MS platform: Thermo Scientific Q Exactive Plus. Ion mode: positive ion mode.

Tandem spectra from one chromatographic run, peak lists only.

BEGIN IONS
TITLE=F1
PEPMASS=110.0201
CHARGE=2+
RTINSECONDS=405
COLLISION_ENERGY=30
52.9586 191
57.6624 177
64.6177 160
67.8681 999
67.8720 366
69.5555 187
79.9158 155
79.9573 150
97.4251 734
148.2984 176
182.1903 170
197.6582 161
END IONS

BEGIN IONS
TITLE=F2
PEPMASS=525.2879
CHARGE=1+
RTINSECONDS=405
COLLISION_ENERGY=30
70.0656 11
507.1843 6
525.2881 999
END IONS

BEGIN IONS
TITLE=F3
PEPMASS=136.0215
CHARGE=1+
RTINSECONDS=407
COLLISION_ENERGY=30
68.0174 510
84.9125 565
105.1303 556
120.1586 564
136.0218 999
END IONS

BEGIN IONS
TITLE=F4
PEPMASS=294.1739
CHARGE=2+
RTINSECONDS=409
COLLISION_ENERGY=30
55.0550 51
69.9853 79
72.0813 999
83.1821 50
84.0448 266
86.0965 482
87.0442 83
93.1268 52
101.0709 467
118.0864 293
120.0117 106
122.0271 85
160.5014 49
183.1127 202
197.1279 79
201.1234 101
211.1078 78
276.1251 61
339.1668 208
357.1741 52
470.0230 59
493.4823 56
END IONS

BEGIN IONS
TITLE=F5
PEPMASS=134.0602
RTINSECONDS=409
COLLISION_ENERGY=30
56.9768 101
58.6933 117
59.6643 104
61.8503 130
67.7914 999
97.4214 308
97.4282 289
130.6123 117
END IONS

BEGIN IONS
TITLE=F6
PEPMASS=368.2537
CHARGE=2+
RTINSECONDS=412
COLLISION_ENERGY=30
65.7133 56
67.7566 329
70.0657 88
72.0812 242
83.0493 999
87.0443 220
97.4273 112
98.0963 197
101.0596 936
113.0598 76
116.0707 269
116.1068 551
127.0751 87
145.0859 404
158.1175 629
182.0816 97
296.2140 144
368.2517 480
434.3095 68
577.4078 95
591.4206 853
592.4221 231
END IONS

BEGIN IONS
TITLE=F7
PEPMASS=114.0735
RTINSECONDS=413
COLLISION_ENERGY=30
55.6564 171
60.3708 146
60.4287 174
68.2776 999
74.9487 176
89.9653 165
93.5314 151
95.1228 148
97.4253 468
END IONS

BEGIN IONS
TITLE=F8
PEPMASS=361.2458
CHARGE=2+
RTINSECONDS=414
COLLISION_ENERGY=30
68.9521 447
72.0812 235
83.0493 725
86.0967 242
97.4248 248
101.0596 999
116.0713 156
116.1069 315
127.0761 132
144.1014 195
145.0861 421
158.0999 120
158.1173 403
201.1231 322
202.1264 450
203.1214 297
252.4939 118
304.2603 122
337.4219 117
434.3089 144
577.4077 859
578.4068 343
END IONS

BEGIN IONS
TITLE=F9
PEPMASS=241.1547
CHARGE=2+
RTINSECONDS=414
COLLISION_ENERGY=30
68.5346 132
68.5383 90
69.0704 861
77.7583 55
84.0809 999
86.0964 432
97.4270 60
130.0858 72
132.1021 63
138.6074 76
175.1229 162
193.1333 462
195.1495 433
195.6507 122
218.1523 460
218.6545 102
220.1445 123
238.1549 91
306.2175 171
321.2287 134
322.2126 181
367.2338 224
END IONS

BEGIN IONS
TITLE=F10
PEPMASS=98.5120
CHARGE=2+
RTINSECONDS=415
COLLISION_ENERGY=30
55.0549 224
56.9427 116
57.0705 73
57.9354 100
65.9817 75
68.1955 377
70.0656 147
71.0496 89
72.9376 185
79.0546 286
81.0701 999
87.0042 423
88.0043 100
95.5710 72
96.0092 111
97.0094 125
98.5122 152
108.9574 70
113.9635 216
116.9942 62
130.3871 71
131.9743 155
END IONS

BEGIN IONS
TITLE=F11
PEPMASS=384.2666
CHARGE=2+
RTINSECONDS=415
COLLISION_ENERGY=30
72.0812 50
83.0493 999
84.0526 37
98.0964 55
115.0752 59
116.0705 73
116.1068 98
127.0753 56
158.1175 155
609.4316 312
610.4340 78
END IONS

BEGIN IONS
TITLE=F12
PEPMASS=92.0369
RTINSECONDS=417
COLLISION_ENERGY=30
65.1201 114
67.7818 139
67.7857 999
89.0019 616
END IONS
